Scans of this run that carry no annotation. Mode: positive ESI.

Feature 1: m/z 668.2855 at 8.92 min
668.287 100
313.142 47
345.240 20
288.088 19
340.081 13
271.098 8
314.150 8
257.079 8
273.063 8
215.034 5
243.174 5
598.208 5
297.061 5
325.055 5
287.124 5
125.058 4
600.219 4
161.133 3
229.082 3
346.241 3
245.078 3
245.117 3
269.069 3
289.092 3
584.190 3
259.089 3
338.101 3
229.047 3
203.034 3
300.086 2
349.147 2
314.064 2
408.139 2
243.102 2
189.057 2
308.062 2

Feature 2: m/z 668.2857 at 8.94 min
668.286 100
345.240 59
313.143 48
257.079 17
340.083 15
338.101 12
349.140 11
271.096 10
346.246 10
287.126 10
288.084 9
243.173 8
314.152 8
289.087 8
598.209 8
81.031 7
125.057 7
267.065 6
341.085 6
314.062 6
215.068 6
245.080 6
297.062 6
273.065 5
325.052 5
382.168 5
121.028 5
244.171 5
217.088 5
229.085 4
601.222 4
311.126 4
666.233 4
171.074 4
268.062 4
259.095 4

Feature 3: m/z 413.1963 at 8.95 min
255.066 100
329.140 70
311.129 51
273.076 35
256.070 14
330.140 14
312.131 8
121.029 7
245.080 7
227.068 7
203.034 7
274.081 5
413.195 5
411.308 5
271.094 3
411.254 3
204.035 3
121.068 3
199.077 3
109.099 3
198.066 3
243.068 3
85.065 2
313.132 2
158.009 2
281.093 2
185.062 2
173.056 2
242.093 2
161.060 2
314.121 2
122.068 2
171.085 2
248.057 2
311.060 2
91.053 2

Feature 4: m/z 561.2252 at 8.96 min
561.224 100
265.083 20
477.133 14
462.165 11
521.247 11
397.067 11
493.161 10
229.087 9
319.131 6
478.134 6
453.188 6
251.069 5
559.209 5
492.156 4
398.073 4
559.312 4
558.286 3
213.051 3
396.138 3
522.252 3
494.162 3
248.141 3
490.198 3
161.130 3
159.118 2
279.094 2
203.069 2
198.091 2
292.107 2
250.154 2
266.083 2
189.055 2
266.159 2
255.067 2
120.039 2
257.087 2

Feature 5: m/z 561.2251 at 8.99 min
561.225 100
265.084 20
397.065 15
477.133 13
493.166 8
559.211 7
121.028 5
319.131 4
494.173 4
134.061 4
398.074 4
235.134 4
251.071 3
356.146 3
392.182 3
291.099 3
320.134 3
303.100 3
161.130 2
266.089 2
559.281 2
277.081 2
478.135 2
234.121 2
250.165 2
460.223 2
292.107 2
165.067 2
233.116 2
558.101 2
521.250 2
277.116 2
331.221 2
479.139 2
101.060 2
437.116 2

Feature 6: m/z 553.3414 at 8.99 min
252.175 100
196.112 21
253.179 17
268.171 15
181.087 11
250.158 9
313.141 8
257.082 5
267.157 5
269.173 5
551.320 4
266.156 4
197.114 4
251.163 4
184.114 4
180.079 3
237.151 3
222.126 3
235.130 3
234.124 3
198.124 3
183.103 3
168.080 3
327.156 3
236.141 3
182.096 2
310.106 2
471.182 2
479.273 2
535.335 2
517.319 2
338.101 2
254.185 2
435.336 2
477.287 2
551.261 2

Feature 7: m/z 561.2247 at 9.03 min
561.225 100
265.084 27
397.067 13
291.099 8
477.133 8
493.162 7
306.120 7
319.130 6
398.074 6
266.087 6
251.068 4
494.163 3
478.132 3
212.045 3
229.084 2
292.102 2
303.101 2
305.113 2
307.124 2
338.115 2
134.059 2
492.152 2
517.349 1
209.018 1
317.113 1
559.303 1
356.159 1
320.138 1
461.133 1
524.149 1
119.085 1
161.131 1
399.078 1
121.100 1
495.171 1
235.132 1

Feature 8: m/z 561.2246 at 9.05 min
561.225 100
265.083 19
397.067 10
291.099 9
493.161 9
319.131 5
477.131 5
266.085 4
306.125 4
398.075 4
251.069 3
494.165 3
229.084 2
338.112 2
478.136 2
292.102 2
492.150 2
303.099 2
263.090 2
267.060 1
320.130 1
305.118 1
248.081 1
461.136 1
277.083 1
317.115 1
399.078 1
307.126 1
495.165 1
250.062 1
559.297 1
275.108 1
267.090 1
209.021 1
161.134 1
223.038 1

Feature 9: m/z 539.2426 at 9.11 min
471.179 100
189.054 61
281.079 31
472.184 25
203.069 20
539.242 18
175.037 17
354.134 16
297.149 15
283.132 11
282.081 9
285.179 9
537.281 8
241.086 8
161.131 8
215.069 8
355.138 7
269.110 7
536.257 6
537.348 6
295.133 6
473.189 6
243.104 6
483.182 6
187.038 6
201.053 5
131.050 5
204.072 5
267.126 5
272.049 5
217.112 5
537.196 5
255.098 5
299.154 5
214.123 4
229.087 4

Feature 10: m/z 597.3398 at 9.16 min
217.121 100
315.157 51
386.206 47
265.084 39
357.166 37
218.121 30
310.105 27
597.344 27
387.217 26
369.203 25
338.105 23
257.081 20
358.166 19
355.148 18
203.069 16
313.145 16
316.161 15
317.140 15
266.150 14
354.137 14
242.052 12
245.078 12
175.143 12
189.052 11
230.098 11
595.332 11
299.093 11
211.138 10
181.096 10
385.233 10
250.153 10
536.197 10
159.116 9
295.138 9
580.350 9
311.126 9

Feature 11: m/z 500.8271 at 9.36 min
500.827 100
498.395 37
486.835 2
373.742 2
430.289 2
199.148 2
161.134 2
492.824 2
297.691 2
491.828 1
121.101 1
288.696 1
374.243 1
135.116 1
499.306 1
381.279 1
185.130 1
282.159 1
435.280 1
250.160 1
133.100 1
83.049 1
498.315 1
499.241 1
492.324 1
302.691 1
350.213 1
145.100 1
171.116 1
147.118 1
257.082 1
483.172 1
241.201 1
255.215 1
233.137 1
259.170 1

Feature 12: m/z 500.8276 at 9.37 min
498.394 100
500.827 44
161.132 5
187.149 4
199.147 4
337.289 4
121.100 3
147.116 3
213.163 3
189.054 3
145.100 3
297.260 3
227.179 3
135.116 3
201.164 3
163.147 2
229.200 2
439.355 2
100.076 2
119.083 2
171.116 2
109.100 2
257.225 2
185.129 2
133.100 2
215.179 2
159.115 2
131.085 2
95.084 2
338.290 2
317.203 2
173.131 2
107.084 2
295.242 2
81.068 2
149.135 2

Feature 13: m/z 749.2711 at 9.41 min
749.271 100
507.177 69
265.083 58
508.180 23
266.086 10
509.189 4
267.089 2
369.131 2
189.053 2
398.254 1
508.249 1
507.105 1
229.088 1

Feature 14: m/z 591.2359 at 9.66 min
591.236 100
349.141 32
203.070 30
245.079 15
265.081 15
589.269 12
175.039 10
350.144 8
350.211 6
248.145 5
187.035 4
203.031 3
219.103 3
501.179 2
266.088 2
396.257 2
234.122 2
218.096 2
246.083 2
589.386 2
189.054 1
588.315 1
204.072 1
571.259 1
531.225 1
352.226 1
110.104 1
218.123 1
487.246 1
119.084 1
189.127 1
415.197 1
176.041 1
161.129 1
306.128 1
332.224 1

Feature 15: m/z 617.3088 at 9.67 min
617.308 100
373.235 31
266.154 16
374.239 8
196.110 7
440.242 6
248.146 5
236.146 5
181.089 5
267.159 4
267.063 4
115.074 4
121.027 3
182.097 3
168.082 3
285.078 3
161.135 3
203.070 3
249.145 2
166.053 2
233.120 2
614.449 2
121.102 2
226.119 2
183.104 2
329.245 2
340.120 2
167.076 2
176.046 2
184.110 2
107.088 2
195.099 2
614.290 2
224.112 2
180.078 2
105.070 1

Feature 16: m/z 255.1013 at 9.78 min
189.055 100
200.040 85
199.039 64
229.045 61
240.086 59
213.057 42
190.060 39
175.036 38
177.052 36
117.072 34
126.043 34
171.994 34
211.067 34
238.226 33
184.995 32
157.028 31
227.067 31
201.042 30
217.085 30
241.083 30
219.069 29
144.064 28
183.069 28
114.090 27
161.063 26
172.073 26
197.057 26
131.047 24
187.072 22
213.941 22
105.027 20
163.011 19
191.998 19
165.076 17

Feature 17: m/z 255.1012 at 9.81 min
255.103 100
189.054 35
199.038 15
131.049 15
175.039 8
197.060 6
177.055 5
225.055 5
201.055 4
213.053 4
240.077 4
200.041 4
190.059 4
171.043 4
211.072 4
181.064 3
159.047 3
173.061 3
169.062 3
147.043 2
198.065 2
105.034 2
167.085 2
153.068 2
165.068 2
152.061 2
239.072 2
132.054 2
185.058 2
195.081 2
129.066 1
183.083 1
141.068 1
163.039 1
227.068 1
226.058 1

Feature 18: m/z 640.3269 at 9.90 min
396.254 100
166.050 74
203.070 69
121.028 49
640.328 48
397.257 31
175.038 20
328.191 16
150.054 13
637.308 11
204.073 11
167.053 9
581.241 8
187.039 7
161.132 5
638.309 5
234.115 5
245.081 5
337.024 4
398.258 4
206.154 3
163.148 3
525.179 3
582.247 3
393.086 3
107.085 3
329.192 3
151.061 2
122.059 2
147.116 2
147.044 2
121.101 2
189.054 2
295.169 2
122.030 2
469.117 2

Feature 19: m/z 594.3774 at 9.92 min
594.377 100
591.269 11
533.255 7
203.070 6
447.218 6
580.385 5
461.230 5
460.227 5
592.268 4
431.181 4
245.083 4
345.237 4
397.258 3
175.035 3
354.214 3
505.220 3
534.260 3
215.141 3
161.130 3
527.198 3
173.103 3
332.218 3
523.838 3
368.221 3
331.213 2
473.244 2
295.195 2
592.318 2
349.141 2
133.099 2
121.027 2
403.200 2
580.881 2
591.423 2
345.737 2
445.210 2

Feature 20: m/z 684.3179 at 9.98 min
440.244 100
427.225 68
121.030 41
203.070 40
278.102 38
681.483 37
442.263 36
229.085 29
389.235 29
441.247 27
680.486 26
333.206 24
681.423 23
175.039 23
166.050 21
107.084 20
121.099 19
233.087 18
681.344 15
115.077 14
189.060 14
317.214 14
428.227 14
335.218 14
217.120 13
682.497 12
204.072 11
245.088 11
197.112 11
338.102 11
405.231 11
171.077 10
187.033 10
637.403 10
682.285 10
164.158 9

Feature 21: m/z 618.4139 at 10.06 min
266.153 100
196.111 54
181.088 36
375.250 30
238.158 24
267.157 22
168.081 15
248.142 15
184.111 14
236.143 11
233.118 10
197.113 10
618.411 8
180.079 7
313.144 7
239.162 7
208.109 6
257.080 6
194.096 6
182.094 6
183.103 5
376.254 5
226.127 5
169.084 5
130.063 5
268.162 5
237.147 4
232.113 4
203.070 4
227.125 4
251.131 4
218.095 4
249.151 4
219.103 4
259.104 4
86.095 4

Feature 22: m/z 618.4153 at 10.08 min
266.154 100
196.111 44
267.157 34
181.086 31
168.083 26
238.161 22
375.253 21
326.139 17
354.135 17
257.075 15
239.162 15
182.096 15
288.085 15
233.117 14
236.143 14
180.077 13
184.112 13
226.123 12
217.124 12
248.148 12
250.161 11
161.134 11
224.109 11
203.071 10
179.078 9
205.091 9
338.102 9
81.070 9
197.117 8
249.145 8
267.062 8
220.108 8
246.089 8
523.409 8
615.404 8
218.097 7

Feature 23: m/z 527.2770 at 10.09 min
527.277 100
425.211 20
189.055 8
161.131 5
426.218 5
203.069 2
190.060 2
250.163 2
269.119 2
105.071 2
135.043 2
81.069 2
217.120 1
427.214 1
243.096 1
281.119 1
365.135 1
295.131 1
175.037 1
255.103 1
205.046 1
293.123 1
266.155 1
213.052 1
161.057 1
175.109 1
364.161 1
279.097 1
131.051 1
119.085 1
209.078 1
201.052 1
221.112 1
321.144 1
163.079 1
131.082 1

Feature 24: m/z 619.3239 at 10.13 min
619.326 100
375.251 49
376.253 15
266.156 4
267.064 4
217.121 4
175.039 3
196.112 3
288.084 3
616.318 3
203.071 2
617.312 2
168.080 2
331.264 2
238.155 2
204.073 2
616.455 2
250.159 2
305.121 1
211.129 1
336.167 1
285.081 1
340.129 1
617.384 1
281.079 1
296.158 1
218.120 1
248.143 1
121.027 1
125.058 1
135.077 1
285.098 1
339.219 1
617.456 1
354.188 1
616.368 1

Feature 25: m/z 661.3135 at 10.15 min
661.315 100
419.219 64
658.411 44
351.157 28
659.412 21
375.251 18
306.145 15
420.223 14
181.089 7
376.255 7
196.112 6
352.163 6
265.083 6
498.153 4
659.289 4
421.229 3
266.153 3
307.142 3
182.093 2
308.093 2
238.159 2
224.106 2
324.123 2
418.204 2
313.134 2
121.027 2
387.194 2
180.081 1
197.117 1
201.054 1
161.131 1
228.133 1
143.010 1
281.139 1
243.102 1
403.186 1

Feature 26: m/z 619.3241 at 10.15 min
619.325 100
375.251 54
376.255 14
266.156 12
267.061 5
196.114 5
181.087 4
267.155 3
236.144 3
217.116 3
203.070 3
265.084 2
265.252 2
617.276 2
319.269 2
285.074 2
226.122 2
234.123 2
331.264 2
182.093 2
354.134 2
161.129 2
168.078 1
250.092 1
121.029 1
215.034 1
249.153 1
268.066 1
189.052 1
248.145 1
163.147 1
243.101 1
238.156 1
313.146 1
340.116 1
342.125 1

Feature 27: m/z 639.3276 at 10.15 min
266.154 100
196.112 73
181.089 51
284.165 33
238.159 21
267.157 18
637.304 18
224.107 15
168.081 14
394.237 14
197.116 13
248.144 11
182.094 10
180.081 10
203.070 8
232.100 7
184.111 7
285.166 7
121.027 7
236.143 7
187.073 6
591.259 6
233.118 6
183.102 5
395.242 5
226.122 4
210.126 4
531.243 4
636.421 4
549.246 4
239.162 4
559.233 3
167.071 3
208.112 3
195.102 3
250.161 3

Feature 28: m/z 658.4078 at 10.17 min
658.408 100
375.250 64
306.146 41
181.088 22
196.111 18
376.253 13
284.164 9
214.120 8
302.175 8
266.154 7
307.152 6
180.080 6
419.216 4
182.092 4
285.167 3
197.118 3
242.117 3
377.255 3
238.159 3
168.079 3
195.102 2
194.096 2
184.110 2
167.074 2
224.110 2
215.123 2
655.350 2
308.152 2
638.443 2
203.071 2
214.086 2
248.145 2
203.183 1
212.107 1
323.124 1
656.425 1

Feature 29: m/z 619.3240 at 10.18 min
619.325 100
375.250 29
266.154 9
376.255 7
267.065 4
196.112 3
236.145 2
181.088 2
238.156 2
203.071 1
285.074 1
182.095 1
268.068 1
616.309 1
184.113 1
267.158 1
217.118 1
616.438 1
248.141 1
197.116 1
377.255 1
183.106 1
331.257 1
168.077 1
189.053 1
121.027 1
177.125 1
617.435 1
617.326 1
265.089 1
233.119 1
95.083 1
81.071 1

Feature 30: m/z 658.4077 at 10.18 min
658.408 100
306.147 42
375.252 42
181.087 31
196.112 27
376.253 13
266.154 10
214.123 10
307.151 10
284.166 6
302.179 6
180.081 5
655.356 4
182.093 4
303.177 4
197.116 4
168.078 3
121.031 3
189.053 3
638.454 3
500.165 3
403.196 3
232.107 2
233.115 2
224.100 2
301.185 2
655.407 2
217.114 2
212.106 2
324.157 2
119.085 2
167.072 2
256.165 2
377.262 2
184.113 2
229.085 2

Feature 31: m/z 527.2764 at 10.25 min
527.277 100
425.208 14
365.137 9
356.246 5
161.134 4
426.211 4
356.749 4
189.055 3
119.087 2
366.141 1
217.119 1
357.250 1
365.251 1
133.102 1
525.355 1
243.104 1
265.084 1
159.040 1
203.072 1
175.146 1
131.049 1
190.056 1
427.207 1
525.267 1
105.071 1
271.157 1

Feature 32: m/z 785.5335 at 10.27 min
427.225 100
428.229 28
381.296 20
265.083 10
429.229 6
313.149 4
382.300 3
231.102 2
175.040 2
381.211 2
545.297 2
229.085 2
546.302 2
189.055 2
266.087 2
203.071 2
257.078 2
161.131 1
384.175 1
396.254 1
785.537 1
134.061 1
782.476 1
252.138 1
266.157 1

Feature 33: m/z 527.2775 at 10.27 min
527.275 100
425.219 18
189.053 10
525.373 9
323.226 8
250.159 7
356.744 6
166.085 6
524.372 6
335.116 6
365.259 5
123.040 5
215.071 5
131.049 5
181.087 5
356.249 5
179.082 5
198.128 4
524.336 4
525.323 4
152.077 4
209.087 4
147.045 3
161.135 3
342.260 3
351.656 3
199.035 3
195.097 3
217.117 3
365.140 3
123.120 3
183.049 3
281.081 3
525.253 3
282.151 3
351.156 3

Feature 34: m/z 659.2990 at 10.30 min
659.299 100
417.206 72
418.208 19
265.082 14
375.255 9
500.168 7
214.120 7
181.089 7
250.154 6
306.148 6
198.126 6
196.110 5
657.268 5
657.380 5
209.096 4
259.097 4
403.186 4
308.161 4
189.054 4
217.120 3
657.451 3
161.132 3
417.142 3
656.438 3
121.029 3
205.051 3
107.082 3
657.318 3
203.074 3
84.089 3
337.142 3
142.067 3
210.126 3
501.166 3
415.209 3
418.126 3

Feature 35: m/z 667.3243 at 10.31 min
667.325 100
345.241 33
565.255 21
507.176 19
425.234 16
566.262 11
81.031 8
265.084 8
346.243 7
508.188 6
665.442 5
313.142 5
189.058 4
665.394 4
664.481 4
428.292 4
381.206 4
567.259 4
125.058 3
426.230 3
243.173 3
373.242 3
267.059 3
339.108 3
250.161 3
229.086 3
266.088 3
203.070 3
664.425 2
200.104 2
502.168 2
343.227 2
347.126 2
502.231 2
244.059 2
338.104 2

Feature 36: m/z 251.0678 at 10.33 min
251.068 100
195.065 43
181.097 33
237.078 25
196.113 22
147.085 20
121.063 19
182.055 19
149.133 17
205.085 17
97.100 16
235.136 14
197.779 13
83.087 13
131.046 13
186.094 13
233.144 12
139.969 11
235.115 10
123.036 8
235.928 7

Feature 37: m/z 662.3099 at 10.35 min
662.310 100
500.169 96
660.425 75
375.251 54
507.172 41
313.138 38
403.190 31
198.131 29
345.242 27
501.171 24
308.165 23
121.029 22
265.082 22
659.453 16
256.090 15
381.201 14
188.033 14
199.002 14
594.175 13
376.251 12
251.070 12
484.179 11
228.135 11
217.088 10
105.031 9
184.013 9
243.097 9
432.109 9
659.279 9
107.085 8
659.402 8
433.118 8
536.505 8
254.127 7
133.100 7
214.119 7

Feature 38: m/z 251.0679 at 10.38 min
251.070 100
234.128 51
235.136 32
220.118 28
195.067 23
230.062 22
184.971 21
99.043 20
201.119 20
153.061 17
124.995 16
208.113 15
210.136 15
123.038 15
171.046 15
81.076 14
165.052 13
177.051 13
181.091 13
207.102 13
222.128 13
191.067 11
194.095 10
204.134 10
221.111 10
168.077 9
233.224 8
211.092 8
216.032 8
131.051 7
203.065 5

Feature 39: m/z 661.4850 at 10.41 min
661.485 100
658.404 6
381.209 6
372.221 5
659.453 4
265.085 4
243.101 4
659.396 4
259.092 3
371.212 3
266.155 3
187.039 3
313.145 3
219.176 3
161.131 3
166.052 3
257.076 3
349.242 3
189.052 2
229.087 2
313.275 2
250.151 2
252.173 2
214.122 2
210.129 2
182.101 2
362.240 2
396.250 2
124.871 2
150.057 2
507.183 2
222.125 2
241.087 2
625.448 2
119.083 2
341.136 2

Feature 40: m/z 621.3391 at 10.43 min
619.325 100
621.340 84
618.462 48
377.267 17
267.065 14
245.080 12
617.455 11
619.462 9
555.237 8
257.080 5
203.070 5
313.139 4
203.033 4
196.110 4
217.120 4
313.275 4
246.087 3
314.147 3
268.068 3
273.185 3
272.052 3
378.272 3
244.058 3
265.083 3
115.077 2
396.251 2
618.384 2
567.240 2
556.234 2
619.245 2
291.196 2
227.133 2
189.052 2
204.079 2
608.328 2
274.077 2

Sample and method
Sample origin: Citrus sinensis
Mass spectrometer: maXis 4G
Preparation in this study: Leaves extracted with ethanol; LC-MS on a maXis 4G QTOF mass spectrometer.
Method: maXis 4G LC-MS
Extract: ethanol
Material: leaf
Title: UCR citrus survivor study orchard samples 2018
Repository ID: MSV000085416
